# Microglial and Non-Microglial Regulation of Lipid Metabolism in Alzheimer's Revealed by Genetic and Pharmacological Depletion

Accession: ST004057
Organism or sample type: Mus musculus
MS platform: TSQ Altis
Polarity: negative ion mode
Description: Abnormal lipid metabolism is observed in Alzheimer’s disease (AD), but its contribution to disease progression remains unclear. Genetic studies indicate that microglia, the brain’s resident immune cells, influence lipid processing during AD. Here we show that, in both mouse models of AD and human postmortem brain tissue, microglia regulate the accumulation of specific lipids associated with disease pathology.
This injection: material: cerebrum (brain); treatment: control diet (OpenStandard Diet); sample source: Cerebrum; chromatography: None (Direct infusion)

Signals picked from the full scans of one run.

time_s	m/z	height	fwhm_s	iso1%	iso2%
1	909.5	4.2e4	3	-	-
2	786.9	9.7e4	3	-	-
2	990.9	5.3e4	2	-	-
2	896.9	2.0e4	2	-	-
2	955.0	3.6e4	4	-	-
2	995.5	2.8e4	2	-	-
3	620.5	5.9e4	2	-	-
3	669.3	3.1e4	4	-	-
3	783.2	2.2e4	4	-	-
3	948.4	5.5e4	2	-	-
3	937.6	5.3e4	3	-	-
3	622.8	5.1e4	3	-	-
3	741.9	3.4e4	6	-	-
4	944.8	4.4e4	2	-	-
4	637.0	2.7e4	3	-	-
4	933.5	2.6e4	7	-	-
4	674.7	5.3e4	5	-	-
4	956.1	5.0e4	2	-	-
4	976.6	4.9e4	7	-	-
4	691.5	4.6e4	6	-	-
4	893.8	4.5e4	3	-	-
4	936.6	4.3e4	3	-	-
4	975.5	3.8e4	4	-	-
4	677.2	3.6e4	3	-	-
4	512.0	3.5e4	5	-	-
4	532.5	2.9e4	9	-	-
5	634.6	5.7e4	3	-	-
5	928.0	5.5e4	4	-	-
5	590.4	5.2e4	9	-	-
5	974.8	5.0e4	3	-	-
5	785.3	4.8e4	6	-	-
5	993.5	4.6e4	4	-	-
5	988.3	4.4e4	3	-	-
5	949.3	4.0e4	4	-	-
5	950.3	3.9e4	9	-	-
5	565.5	3.5e4	5	-	-
5	855.3	3.3e4	3	-	-
5	967.2	2.9e4	3	-	-
5	902.3	1.7e4	2	-	-
5	963.4	7.9e4	2	-	-
5	625.4	7.4e4	4	-	-
5	877.0	5.5e4	4	-	-
5	755.1	5.3e4	4	-	-
5	681.7	4.4e4	2	-	-
5	781.4	4.0e4	5	-	-
5	627.0	3.7e4	5	-	-
5	724.1	3.3e4	5	-	-
6	621.0	8.3e4	2	-	-
6	720.7	7.9e4	6	-	-
6	661.0	5.6e4	7	-	-
6	611.4	5.4e4	2	-	-
6	934.2	5.2e4	3	-	-
6	582.4	5.0e4	7	-	-
6	553.1	3.6e4	4	-	-
6	580.3	3.5e4	4	-	-
6	509.7	3.1e4	7	-	-
6	738.5	8.5e4	6	-	-
6	938.5	7.2e4	3	53	-
6	966.6	4.7e4	3	-	-
6	958.8	4.3e4	7	-	-
6	957.4	4.3e4	5	-	-
6	642.8	4.1e4	4	-	-
6	536.4	3.7e4	4	-	-
6	568.2	3.4e4	3	-	-
6	971.9	3.0e4	2	-	-
6	951.3	2.5e4	2	-	-
7	986.7	5.7e4	6	-	-
7	856.4	5.0e4	6	-	-
7	859.0	4.9e4	3	-	-
7	759.8	4.9e4	6	-	-
7	798.0	4.5e4	6	-	-
7	828.7	3.9e4	5	-	-
7	569.0	3.7e4	6	-	-
7	992.5	3.7e4	6	-	-
7	994.8	2.9e4	2	-	-
7	800.2	2.5e4	7	-	-
7	854.7	6.8e4	4	-	-
7	701.1	5.4e4	7	-	-
7	641.4	5.4e4	5	-	-
7	867.6	5.2e4	4	-	-
7	989.4	4.7e4	3	-	-
7	671.2	4.7e4	6	-	-
7	618.9	4.6e4	4	-	-
7	898.4	4.4e4	3	-	-
7	630.1	4.3e4	5	-	-
7	874.2	3.7e4	4	-	-
7	931.8	3.6e4	4	-	-
7	905.4	3.4e4	4	-	-
7	639.7	3.0e4	3	-	-
8	690.0	5.9e4	10	-	-
8	609.5	5.5e4	6	-	-
8	632.2	4.3e4	6	-	-
8	972.5	4.2e4	6	-	-
8	632.8	3.9e4	7	-	-
8	924.8	3.6e4	3	-	-
8	589.1	2.8e4	4	-	-
8	574.0	5.5e4	5	-	-
8	623.3	5.2e4	10	-	-
8	904.9	4.5e4	4	-	-
8	677.7	4.3e4	6	-	-
8	956.5	4.2e4	4	-	-
8	608.7	4.1e4	3	-	-
8	898.9	4.0e4	3	-	-
8	661.9	4.0e4	2	-	-
8	903.3	3.8e4	4	-	-
8	937.6	2.6e4	4	-	-
9	720.3	2.5e5	2	-	-
9	726.4	2.5e5	2	-	-
9	722.5	2.2e5	5	68	-
9	727.5	2.2e5	3	-	-
9	712.3	1.6e5	2	-	-
9	724.6	1.6e5	2	-	-
9	711.4	1.5e5	7	-	-
9	701.5	1.4e5	5	-	-
9	706.3	1.2e5	5	-	-
9	734.9	1.2e5	3	-	-
9	725.4	1.2e5	5	-	-
9	714.3	9.5e4	8	-	-
9	707.6	9.2e4	2	-	-
9	719.3	9.2e4	3	-	-
9	704.2	8.4e4	5	-	-
9	732.7	8.3e4	4	-	-
9	716.4	8.1e4	7	-	-
9	739.3	7.7e4	4	-	-
9	774.0	7.5e4	4	-	-
9	743.5	7.3e4	5	-	-
9	753.8	7.0e4	4	-	-
9	896.6	5.9e4	7	-	-
9	585.6	5.8e4	4	-	-
9	731.2	5.3e4	3	-	-
9	717.0	5.2e4	5	-	-
9	939.1	4.7e4	3	-	-
9	900.1	4.1e4	4	-	-
9	501.1	8.9e4	9	-	-
9	934.8	8.8e4	2	-	-
9	513.7	7.7e4	4	-	-
9	636.1	6.4e4	4	-	-
9	655.8	6.3e4	4	-	-
9	969.5	5.9e4	3	-	-
9	995.4	5.2e4	7	69	-
9	668.9	5.1e4	6	-	-
9	901.3	4.6e4	3	90	-
9	965.8	4.2e4	10	-	-
9	871.5	3.7e4	3	-	-
9	898.1	3.7e4	3	-	-
9	944.2	3.4e4	3	-	-
9	968.1	3.2e4	3	-	-
10	604.7	9.4e4	4	-	-
10	505.8	7.1e4	6	-	-
10	526.6	7.0e4	5	-	-
10	629.2	6.9e4	4	-	-
10	879.1	6.7e4	4	-	-
10	573.3	6.7e4	7	-	-
10	530.3	6.5e4	2	-	-
10	637.4	6.1e4	3	-	-
10	737.4	5.9e4	6	-	-
10	612.3	5.6e4	6	-	-
10	619.4	5.4e4	3	-	-
10	913.9	5.0e4	2	-	-
10	664.3	4.9e4	8	-	-
10	808.2	4.9e4	4	-	-
10	651.6	4.5e4	8	-	-
10	948.2	3.1e4	4	-	-
10	951.6	3.0e4	3	-	-
10	985.1	2.8e4	7	-	-
10	812.5	1.1e5	8	-	-
10	738.2	7.6e4	6	-	-
10	754.5	7.1e4	4	-	-
10	622.1	6.5e4	7	-	-
10	696.5	6.4e4	6	-	-
10	739.9	6.0e4	9	-	-
10	946.7	5.5e4	4	-	-
10	785.7	5.4e4	4	-	-
10	756.8	5.4e4	8	-	-
10	632.5	5.1e4	4	-	-
10	715.5	4.7e4	6	-	-
10	670.5	4.6e4	3	-	-
10	910.2	4.2e4	7	-	-
10	940.1	3.9e4	2	-	-
10	977.2	3.8e4	7	-	-
11	549.9	8.7e4	9	-	-
11	667.8	8.1e4	6	-	-
11	991.1	6.0e4	3	-	-
11	683.5	5.5e4	6	-	-
11	610.0	4.9e4	3	-	-
11	639.1	4.8e4	13	-	-
11	512.4	4.7e4	3	-	-
11	583.8	4.7e4	9	-	-
11	654.9	4.5e4	4	-	-
11	510.1	2.9e4	4	-	-
11	673.8	9.6e4	4	-	-
11	702.5	8.6e4	10	-	-
11	783.1	7.3e4	4	-	-
11	741.0	6.4e4	4	-	-
11	656.3	5.1e4	8	-	-
11	534.0	5.0e4	7	-	-
11	803.0	4.8e4	3	-	-
11	958.3	4.4e4	3	-	-
11	511.6	3.9e4	5	-	-
11	913.4	3.5e4	3	-	-
